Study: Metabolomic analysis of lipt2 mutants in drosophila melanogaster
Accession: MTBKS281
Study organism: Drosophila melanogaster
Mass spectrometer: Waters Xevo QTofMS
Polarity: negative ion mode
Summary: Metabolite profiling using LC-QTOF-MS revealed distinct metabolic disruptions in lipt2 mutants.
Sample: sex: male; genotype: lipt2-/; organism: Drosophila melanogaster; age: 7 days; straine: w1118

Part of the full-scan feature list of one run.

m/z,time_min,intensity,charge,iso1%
118.920,3.95,2.5e1,-,-
92.931,3.96,1.2e1,-,-
234.967,3.96,4.1e0,-,-
118.926,3.98,3.0e1,-,-
128.960,3.99,1.3e1,-,-
136.892,3.99,1.0e1,-,-
112.898,3.99,5.1e0,-,-
172.833,4.00,2.0e1,-,-
103.037,4.00,3.0e0,-,-
178.863,4.00,2.0e0,-,-
134.893,4.01,2.5e1,-,-
118.970,4.01,9.1e0,-,-
170.832,4.02,2.0e1,-,-
75.012,4.02,4.1e0,-,-
314.979,4.02,4.1e0,-,-
74.941,4.03,1.4e1,-,-
74.026,4.03,5.1e0,-,-
105.016,4.03,4.1e0,-,-
242.082,4.05,8.1e0,-,-
94.925,4.06,9.1e0,-,-
126.016,4.07,6.1e0,-,-
168.839,4.08,1.5e1,-,-
129.018,4.08,1.1e1,-,-
178.943,4.08,5.1e0,-,-
157.992,4.09,1.9e1,-,-
112.895,4.10,8.7e0,-,-
144.973,4.10,7.4e0,-,-
172.830,4.12,1.3e1,-,-
87.010,4.12,7.1e0,-,-
199.801,4.12,6.1e0,-,-
103.043,4.12,6.1e0,-,-
91.004,4.12,3.0e0,-,-
242.968,4.14,7.1e0,-,-
195.816,4.14,7.1e0,-,-
96.925,4.14,3.0e0,-,-
185.044,4.14,3.0e0,-,-
116.926,4.15,1.4e1,-,-
128.958,4.15,1.3e1,-,-
165.022,4.15,1.1e1,-,-
100.934,4.15,1.1e1,-,-
